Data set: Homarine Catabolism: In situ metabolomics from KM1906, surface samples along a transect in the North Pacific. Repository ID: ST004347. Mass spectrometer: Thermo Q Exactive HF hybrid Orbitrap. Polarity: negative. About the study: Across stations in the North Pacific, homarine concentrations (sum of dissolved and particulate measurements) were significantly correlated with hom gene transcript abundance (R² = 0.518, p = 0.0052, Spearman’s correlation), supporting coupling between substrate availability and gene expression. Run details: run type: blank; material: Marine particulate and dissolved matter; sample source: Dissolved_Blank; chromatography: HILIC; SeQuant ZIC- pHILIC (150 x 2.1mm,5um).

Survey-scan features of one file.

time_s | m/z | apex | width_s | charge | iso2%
26 | 157.011 | 8.5e4 | 40 | - | -
26 | 107.049 | 8.0e4 | 21 | - | -
27 | 61.998 | 2.1e5 | 90 | - | -
34 | 100.039 | 9.4e4 | 13 | - | -
35 | 227.133 | 9.3e4 | 13 | - | -
36 | 146.024 | 6.7e4 | 15 | - | -
36 | 170.996 | 6.1e4 | 15 | - | -
37 | 169.086 | 6.2e4 | 7 | - | -
38 | 65.997 | 1.0e5 | 10 | - | -
38 | 96.008 | 8.4e4 | 11 | - | -
38 | 144.975 | 5.3e4 | 11 | - | -
38 | 123.894 | 4.7e4 | 8 | - | -
38 | 206.163 | 7.1e4 | 21 | - | -
38 | 156.996 | 5.6e4 | 8 | - | -
38 | 157.086 | 5.4e4 | 13 | - | -
40 | 95.975 | 1.1e5 | 31 | - | -
43 | 123.871 | 4.5e4 | 8 | - | -
43 | 134.972 | 3.9e4 | 5 | - | -
46 | 250.145 | 6.7e4 | 8 | - | -
47 | 228.932 | 9.8e4 | 31 | - | -
47 | 206.046 | 8.4e4 | 49 | - | -
47 | 93.018 | 8.4e4 | 20 | - | -
47 | 63.961 | 7.4e4 | 13 | - | -
47 | 115.003 | 5.3e4 | 11 | - | -
47 | 91.980 | 4.8e4 | 12 | - | -
48 | 336.899 | 1.1e5 | 46 | - | -
48 | 122.071 | 7.0e4 | 26 | - | -
49 | 227.124 | 1.2e5 | 24 | - | -
49 | 111.019 | 9.6e4 | 49 | - | -
50 | 78.966 | 1.0e5 | 59 | - | -
50 | 123.939 | 7.2e4 | 7 | - | -
50 | 72.008 | 6.1e4 | 9 | - | -
51 | 130.040 | 2.8e5 | 6 | - | -
51 | 118.040 | 2.4e5 | 5 | - | -
51 | 105.045 | 2.1e5 | 6 | - | -
51 | 171.067 | 1.8e5 | 8 | - | -
51 | 148.051 | 1.7e5 | 5 | - | -
51 | 281.249 | 1.3e5 | 37 | - | -
51 | 114.019 | 8.7e4 | 9 | - | -
51 | 85.998 | 7.0e4 | 8 | - | -
51 | 169.086 | 4.9e4 | 10 | - | -
52 | 92.024 | 2.4e5 | 5 | - | -
52 | 82.029 | 2.1e5 | 7 | - | -
52 | 123.055 | 2.0e5 | 5 | - | -
52 | 150.066 | 1.7e5 | 8 | - | -
52 | 68.013 | 1.6e5 | 12 | - | -
52 | 136.051 | 1.4e5 | 8 | - | -
52 | 95.024 | 1.4e5 | 12 | - | -
52 | 66.009 | 1.3e5 | 7 | - | -
52 | 111.055 | 1.3e5 | 6 | - | -
52 | 99.019 | 1.2e5 | 8 | - | -
52 | 81.045 | 1.1e5 | 21 | - | -
52 | 112.998 | 7.2e4 | 25 | - | -
53 | 212.018 | 1.8e5 | 35 | - | -
53 | 168.050 | 9.0e4 | 9 | - | -
54 | 87.008 | 7.1e4 | 6 | - | -
55 | 473.283 | 1.4e5 | 56 | - | -
56 | 169.098 | 7.4e4 | 44 | - | -
56 | 61.969 | 7.0e4 | 28 | - | -
57 | 212.241 | 1.8e5 | 24 | - | -
57 | 109.941 | 9.9e4 | 50 | - | -
58 | 61.115 | 1.9e5 | 26 | - | -
58 | 115.003 | 8.7e4 | 26 | - | -
58 | 88.003 | 7.1e4 | 24 | - | -
58 | 165.040 | 6.0e4 | 8 | - | -
59 | 215.083 | 7.7e4 | 26 | - | -
59 | 63.961 | 7.2e4 | 19 | - | -
61 | 168.050 | 9.9e4 | 19 | - | -
62 | 155.946 | 7.2e4 | 19 | - | -
63 | 169.086 | 7.3e4 | 7 | - | -
65 | 68.013 | 9.7e4 | 7 | - | -
65 | 110.035 | 5.3e4 | 8 | - | -
66 | 107.049 | 6.9e4 | 19 | - | -
66 | 87.008 | 6.5e4 | 10 | - | -
67 | 292.892 | 9.9e4 | 49 | - | -
68 | 234.932 | 1.1e5 | 29 | - | -
68 | 172.007 | 6.7e4 | 10 | - | -
69 | 93.017 | 5.4e4 | 4 | - | -
70 | 102.055 | 1.3e5 | 51 | - | -
70 | 157.011 | 7.5e4 | 8 | - | -
70 | 166.957 | 7.5e4 | 5 | - | -
70 | 96.008 | 5.1e4 | 4 | - | -
73 | 109.040 | 2.9e5 | 6 | - | -
73 | 132.056 | 2.5e5 | 5 | - | -
73 | 91.029 | 2.3e5 | 5 | - | -
73 | 136.051 | 1.0e5 | 11 | - | -
73 | 81.045 | 8.8e4 | 9 | - | -
73 | 130.040 | 8.4e4 | 7 | - | -
74 | 111.019 | 9.5e4 | 23 | - | -
74 | 206.163 | 9.5e4 | 31 | - | -
74 | 110.035 | 8.1e4 | 10 | - | -
76 | 228.932 | 4.8e4 | 7 | - | -
77 | 167.057 | 8.5e4 | 51 | - | -
77 | 300.904 | 5.5e4 | 10 | - | -
78 | 123.963 | 3.9e4 | 5 | - | -
79 | 283.629 | 6.2e4 | 8 | - | -
80 | 292.192 | 7.9e4 | 15 | - | -
80 | 136.051 | 5.8e4 | 5 | - | -
80 | 123.894 | 4.6e4 | 16 | - | -
80 | 82.960 | 4.3e4 | 6 | - | -
